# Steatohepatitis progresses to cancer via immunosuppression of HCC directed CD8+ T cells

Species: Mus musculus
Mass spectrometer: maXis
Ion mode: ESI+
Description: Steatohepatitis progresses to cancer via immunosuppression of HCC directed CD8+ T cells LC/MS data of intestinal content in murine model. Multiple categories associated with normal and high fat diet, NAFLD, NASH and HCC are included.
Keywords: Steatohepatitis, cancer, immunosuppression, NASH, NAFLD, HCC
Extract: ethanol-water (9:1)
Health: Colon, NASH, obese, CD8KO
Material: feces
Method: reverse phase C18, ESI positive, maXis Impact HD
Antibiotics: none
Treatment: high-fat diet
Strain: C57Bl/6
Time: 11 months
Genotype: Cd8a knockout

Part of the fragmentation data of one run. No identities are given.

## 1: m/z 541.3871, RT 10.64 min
peak_mz,int
541.3864,100
539.3691,46
538.3522,7
538.4419,6
538.3856,6
527.4152,6
372.1075,6
538.2942,6
318.2180,5
223.0758,4
142.0247,4
300.2954,4
286.0164,4
189.1285,3
219.1107,3
356.0780,3
312.9578,3
291.2363,3
324.2633,3
249.1803,3
275.1586,3
119.0856,3
251.1989,3
402.2414,3
299.3225,2
433.3421,2
107.0806,2
135.0882,2
234.0950,2
247.1419,2
247.2086,2
306.1318,2
504.4091,2
116.0709,2
193.0907,2
282.2795,2

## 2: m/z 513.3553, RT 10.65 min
peak_mz,int
513.3541,100
511.3379,14
511.3899,8
191.1023,7
219.0984,7
142.0292,6
247.1280,5
379.2887,4
133.0919,4
222.1239,4
90.0576,4
153.0863,4
232.1004,4
496.3642,4
177.1416,4
206.0923,4
469.3588,4
163.0501,3
184.1169,3
497.3312,3
317.2077,3
511.8248,3
313.2482,3
436.2470,3
478.4127,3
81.0726,3
119.0525,3
415.3305,3
511.2751,3
148.0560,3
347.2833,3
421.2927,3
510.3326,3
152.0824,3
277.1836,3
429.3370,3

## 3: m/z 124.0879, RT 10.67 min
peak_mz,int
124.0894,100
115.9638,5

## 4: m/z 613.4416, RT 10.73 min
peak_mz,int
613.4449,100
611.4271,36
610.4207,13
597.4500,5
610.4767,5
273.1806,4
611.3359,4
595.4261,4
118.0887,4
485.3938,4
121.1001,3
575.4178,3
227.1815,3
611.4999,3
594.4458,3
277.2228,3
289.1457,3
179.1229,3
280.2388,3
315.1900,3
247.1257,3
389.2419,3
426.3720,3
119.0645,3
484.4030,3
497.3602,3
495.3438,2
161.0755,2
203.1052,2
322.2511,2
596.4514,2
126.0235,2
310.2031,2
459.3488,2
475.3932,2
593.3826,2

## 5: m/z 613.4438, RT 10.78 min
peak_mz,int
613.4453,100
611.4246,31
611.3869,14
610.4113,8
279.2337,7
610.5010,7
610.4649,4
610.3721,4
598.4523,4
610.3275,3
75.0310,3
592.3936,3
235.1082,3
611.3192,3
271.1587,3
203.1019,3
121.1017,3
140.0695,3
351.1417,3
239.1516,2
138.0515,2
187.1097,2
357.3023,2
500.3116,2
536.2973,2
595.4151,2
221.1410,2
584.2822,2
189.1638,2
310.1360,2
249.1424,2
529.4292,2
99.0489,2
358.2169,2
378.3088,2
407.3673,2

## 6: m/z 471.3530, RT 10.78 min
peak_mz,int
471.3534,100
188.0704,97
205.0973,59
469.3279,37
159.0938,36
130.0687,17
146.0616,16
189.0704,12
457.3711,11
160.0994,8
118.0684,8
216.1713,7
324.2804,7
221.1081,7
425.3614,6
468.4460,6
315.1588,6
349.9125,6
199.1447,6
219.1026,6
219.1754,6
337.7100,6
433.3661,6
415.3668,6
197.1242,5
454.3445,5
106.0652,5
141.0935,5
157.0454,5
206.1044,5
343.1562,5
289.1790,5
365.3093,5
426.3670,5
433.2131,5
289.2224,5

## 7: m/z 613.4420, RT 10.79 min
peak_mz,int
613.4430,100
611.4285,24
610.4114,10
610.4442,6
467.3837,5
297.2213,5
241.1972,5
611.3295,5
123.1207,5
279.2334,5
594.4848,5
175.1113,4
447.3764,4
386.3394,4
610.5093,4
115.0775,4
273.1814,4
502.3332,4
593.4333,4
149.1209,4
221.1485,4
611.5079,4
249.1872,3
278.2261,3
610.3170,3
135.1188,3
227.0730,3
233.1364,3
235.1029,3
286.1189,3
365.2844,3
212.9208,3
126.0216,3
334.1701,3
466.3979,3
161.1302,3

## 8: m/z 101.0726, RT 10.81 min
peak_mz,int
101.0724,100
98.0105,19

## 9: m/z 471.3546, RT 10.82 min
peak_mz,int
188.0715,100
205.0999,86
159.0935,62
469.3280,36
469.2953,26
147.1225,17
468.3380,17
409.3464,17
126.0247,17
151.1507,15
146.0582,14
441.2448,14
137.1233,12
92.0518,11
130.0708,10
163.1148,10
181.0840,10
219.1688,10
289.1750,10
339.2420,10
267.2686,9
361.1891,9
462.3607,9
133.0869,9
194.0838,9
252.1161,9
81.0721,9
341.2697,9
397.3612,9
414.2128,9
118.0635,8
178.1219,8
221.9392,8
382.3289,8
426.3906,8
460.7660,8

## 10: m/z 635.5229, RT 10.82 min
peak_mz,int
319.2639,100
635.5233,90
633.4661,69
599.5117,59
633.5034,58
633.4033,51
632.4583,49
165.1286,41
121.1028,37
561.4860,35
355.2818,31
617.5198,31
119.0874,28
243.1572,23
148.0051,22
217.1940,20
279.2408,18
337.2640,18
504.3923,18
203.1778,17
615.5010,17
123.1184,17
308.2832,16
415.3314,16
532.3069,16
320.2746,16
588.5056,16
189.1666,15
206.0352,15
280.2450,15
513.4567,15
197.1398,14
245.1548,14
597.4887,14
191.1427,13
225.1828,13

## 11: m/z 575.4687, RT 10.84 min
peak_mz,int
575.4744,100
573.4199,63
557.4669,58
573.4521,56
279.2339,50
559.4725,34
391.3540,24
572.3785,24
558.4477,22
163.1181,19
461.3627,18
541.4521,18
85.1057,17
295.2265,16
572.4437,16
319.2686,16
447.3490,16
97.1036,15
123.1173,15
277.2133,15
185.1272,15
321.2769,15
405.3483,15
385.3175,14
561.4103,14
233.1480,14
297.2462,14
203.1786,13
556.4363,13
315.2260,13
573.3465,13
119.0567,12
405.3763,12
410.7650,12
201.1341,11
557.3900,11

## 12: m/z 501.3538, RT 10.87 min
peak_mz,int
501.3558,100
499.3792,20
483.3416,12
147.1201,8
485.3843,6
163.1507,6
498.4216,5
220.1774,5
183.1240,5
111.0830,5
259.2094,5
189.1667,4
263.1488,4
466.6674,4
498.3722,4
175.0798,4
457.3763,4
481.2522,4
333.2335,4
130.0829,4
209.1536,4
164.0366,4
443.2646,4
468.3411,4
484.3773,4
487.4135,4
156.0908,3
336.2808,3
369.2441,3
111.0474,3
463.5075,3
487.1666,3
161.1048,3
222.1449,3
435.3794,3
157.0759,3

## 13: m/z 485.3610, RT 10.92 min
peak_mz,int
485.3593,100
483.3429,25
466.3855,10
85.0298,10
467.3547,8
247.1768,6
358.1837,6
126.0940,6
475.4615,6
85.0003,6
450.3631,6
477.3233,6
483.2425,6
342.2067,5
149.0327,5
201.1279,5
385.2707,5
231.1173,5
376.2668,5
101.0700,5
439.1624,5
308.7168,4
306.1978,4
439.3250,4
229.1988,4
265.1785,4
432.1751,4
483.3886,4
187.0949,4
272.2003,4
413.2764,4
430.3056,4
473.2008,4
319.2556,4
449.3767,4
355.2201,3

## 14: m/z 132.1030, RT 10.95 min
peak_mz,int
132.1026,100
86.0987,93
87.0995,5

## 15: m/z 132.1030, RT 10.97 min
peak_mz,int
132.1034,100
86.0984,92
97.0119,5

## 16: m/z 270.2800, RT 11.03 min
peak_mz,int
270.2781,100
87.0470,8
102.0937,7
159.8582,6
230.1387,6
109.1013,5
199.0636,5
223.0614,5

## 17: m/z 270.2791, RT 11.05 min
peak_mz,int
270.2776,100
227.1111,12
155.1066,9
158.1095,8
238.1903,7
139.9875,6
268.1599,5

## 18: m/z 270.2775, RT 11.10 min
peak_mz,int
270.2777,100
188.0350,14
167.1532,12
135.1179,11
125.0733,10
132.0906,8
125.1304,7
189.0063,6
137.1366,5

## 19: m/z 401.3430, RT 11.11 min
peak_mz,int
401.3460,100
173.1304,14
142.0752,10
231.1793,8
137.1082,8
338.2087,7
399.2569,7
366.3240,6
184.0777,6
139.9807,5
367.1026,5
175.1458,5
323.2751,5
339.3321,5
101.0687,5
155.0947,5
299.1512,5
151.1418,5
163.1115,5
202.0488,5
383.3233,5
125.0631,5
217.1613,5
119.0525,4
201.1569,4
384.3337,4
399.3277,4
123.1116,4
128.0613,4
175.1085,4
176.1077,4
343.3347,4
365.3165,4
365.2796,4
345.2638,4
346.2742,4

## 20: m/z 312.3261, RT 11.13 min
peak_mz,int
312.3256,100
270.2775,14
121.1053,11
310.3102,11
115.9658,8
164.9947,6
88.0756,6
310.2770,6
265.2436,5
206.8875,5
141.9850,5
148.0848,5
80.0483,4
117.9574,4
275.2029,4
290.7496,4
295.1942,4
220.2145,3
225.1046,3
308.8876,3

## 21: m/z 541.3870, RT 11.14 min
peak_mz,int
541.3849,100
539.3677,17
539.4095,8
290.1850,5
523.4565,4
291.1876,4
233.1139,4
318.2199,4
493.4096,3
260.1386,3
121.1044,3
184.0762,3
429.2779,3
524.3826,3
249.0884,3
538.4281,3
93.0713,3
175.1120,3
107.0873,3
339.2000,3
163.9784,3
262.1612,3
407.2926,3
96.0216,2
346.2480,2
93.0146,2
243.1768,2
300.2840,2
431.4695,2
240.1817,2
473.3755,2
169.1001,2
319.2132,2
538.2623,2
538.5739,2
504.4199,2

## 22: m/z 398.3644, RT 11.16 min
peak_mz,int
132.1031,100
86.0980,57
398.3617,57
133.1068,13
380.3539,10
123.1240,7
352.3653,6
243.1465,4

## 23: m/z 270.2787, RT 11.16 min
peak_mz,int
270.2773,100
245.1368,11
223.1051,9
255.0783,9
255.1600,9
132.9942,8
164.0698,7
149.1338,7
156.0067,7

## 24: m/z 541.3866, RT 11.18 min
peak_mz,int
541.3865,100
539.3738,12
262.1541,10
300.2801,6
539.3330,5
163.0726,4
158.1309,3
473.7153,3
319.2342,3
175.1474,3
103.1387,3
191.1027,3
521.4058,3
504.3523,2
521.4544,2
147.1212,2
119.0902,2
117.0685,2
525.3925,2
219.1087,2
539.0256,2
195.1372,2
233.1261,2
260.1320,2
281.2943,2
192.1127,2
276.2381,2
445.3706,2
507.4247,2
148.0780,2
211.1363,2
240.2701,2
261.2227,2
538.3887,2
130.0609,2
149.1317,2

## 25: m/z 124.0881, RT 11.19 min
peak_mz,int
124.0885,100
78.0360,3
96.8555,3

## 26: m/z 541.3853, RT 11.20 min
peak_mz,int
541.3865,100
539.4113,12
539.3669,6
539.3327,5
234.1192,5
503.4139,4
525.4014,4
205.1178,4
538.2678,4
539.2800,3
289.1945,3
191.1041,3
538.4038,3
428.3416,3
276.2012,3
107.0924,3
189.1272,3
263.2301,3
377.3380,3
83.0886,3
132.1006,3
318.2127,3
415.3554,3
157.1074,3
262.1567,3
99.0450,2
411.3634,2
297.1213,2
366.2605,2
379.2242,2
527.4058,2
401.4525,2
347.2587,2
439.3197,2
483.3040,2
133.1037,2

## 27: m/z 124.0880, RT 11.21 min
peak_mz,int
124.0887,100
115.9665,4
83.0641,4
84.0508,4
122.0241,3

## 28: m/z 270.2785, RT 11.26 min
peak_mz,int
270.2784,100
107.0472,9
268.2703,6
83.0901,4

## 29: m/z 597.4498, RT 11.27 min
peak_mz,int
597.4481,100
595.4346,53
318.2159,10
316.1992,9
581.4543,7
559.4721,5
577.4735,5
579.4495,5
594.4332,4
583.4880,4
279.2306,4
301.2115,3
541.3769,3
320.2283,3
485.3594,2
269.1729,2
317.2054,2
329.2405,2

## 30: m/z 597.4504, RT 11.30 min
peak_mz,int
597.4491,100
595.4312,26
318.2177,6
577.4791,5
559.4761,3
581.4442,3
279.2304,3
316.1997,2
594.4163,2
576.4711,2
189.1236,2
107.0879,2
582.4435,2
259.1321,2
247.1339,2
220.1434,1
303.2399,1
319.2234,1
595.9223,1
165.0856,1
594.4658,1
579.3994,1
175.1137,1
147.1176,1
95.0855,1
269.2222,1
579.4443,1
387.3277,1

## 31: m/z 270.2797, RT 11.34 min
peak_mz,int
270.2767,100
83.0870,9
189.1166,8
228.2283,7
116.9722,7
123.1215,6
96.0910,5
190.1465,5
194.1815,4

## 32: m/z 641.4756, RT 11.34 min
peak_mz,int
641.4717,100
639.4605,43
638.4423,9
639.5465,7
264.1707,5
625.4697,5
623.4713,4
638.4938,4
625.4020,4
638.5563,4
123.1174,4
317.2136,4
332.1630,4
626.4839,4
247.1303,3
624.4932,3
153.0277,3
480.3148,3
380.7978,3
639.3282,3
276.1781,3
207.1381,3
289.1768,3
219.1756,3
587.5093,3
111.1224,3
627.4429,3
430.3067,3
279.2357,3
131.0808,2
315.1487,2
315.1964,2
581.3672,2
140.1206,2
245.1722,2
620.4920,2

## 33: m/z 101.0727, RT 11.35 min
peak_mz,int
101.0717,100
98.0103,17

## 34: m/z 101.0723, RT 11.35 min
peak_mz,int
101.0731,100
97.9997,13

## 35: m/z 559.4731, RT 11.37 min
peak_mz,int
559.4708,100
557.4570,40
557.3776,36
557.4257,21
556.4030,19
121.1035,12
95.0888,11
359.2539,10
133.0998,10
279.2321,9
123.1194,8
195.1381,7
209.1539,7
185.1334,6
223.1664,6
523.4460,6
541.4511,6
543.4807,6
141.1230,5
285.2038,5
143.0845,5
364.3437,5
484.3321,5
319.2327,5
429.3401,5
182.1397,4
273.2754,4
317.2422,4
345.2763,4
428.3788,4
293.2436,4
320.2735,4
360.2654,4
147.1165,4
520.2969,4
167.1522,4

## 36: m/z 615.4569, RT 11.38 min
peak_mz,int
615.4577,100
613.4433,88
612.4238,15
333.2025,13
173.1389,10
149.0959,8
121.1056,7
599.4622,7
203.1023,7
171.1157,6
336.2189,6
317.2049,6
245.1532,5
335.2136,5
601.4815,5
612.5001,4
445.3697,4
355.0569,4
319.2257,4
613.2751,4
279.2288,4
126.0254,4
137.0976,4
187.1509,4
301.2054,4
340.2941,4
494.0966,4
548.3885,4
149.0531,4
230.1453,4
337.2502,4
561.4538,4

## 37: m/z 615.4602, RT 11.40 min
peak_mz,int
615.4547,100
613.4431,67
357.0715,9
597.4514,8
599.4608,7
337.2252,7
612.4213,7
335.2055,5
372.1098,5
336.2263,5
356.0753,5
211.1466,5
165.0913,5
329.2421,5
335.2337,4
290.0056,4
326.2628,4
415.3666,4
613.3362,4
301.0627,4
445.1174,4
613.5185,4
379.3606,3
450.8676,3
247.0404,3
299.0769,3
324.1199,3
371.0972,3
611.8903,3
276.1385,3
316.2049,3
594.4238,3
195.0873,3
271.2549,3
392.3410,3
501.3680,3

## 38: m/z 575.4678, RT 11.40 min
peak_mz,int
573.4512,100
575.4628,90
559.4729,67
279.2298,67
557.4543,61
461.3634,56
573.3974,48
572.4360,44
572.3955,34
539.4462,33
560.4742,26
462.3635,25
558.4612,23
95.0889,22
81.0711,17
280.2314,16
477.3905,16
555.4402,16
125.0946,15
321.2786,15
175.1461,15
573.9258,14
389.3379,14
375.3459,14
135.1147,13
93.0737,12
243.2112,12
195.1346,12
291.2392,12
554.4669,12
209.1567,12
444.3594,12
556.4494,12
147.1191,11
189.1068,11
101.0706,11

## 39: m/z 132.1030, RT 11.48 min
peak_mz,int
132.1027,100
86.0985,69
111.0218,6
97.0121,4

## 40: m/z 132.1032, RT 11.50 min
peak_mz,int
132.1028,100
86.0981,80
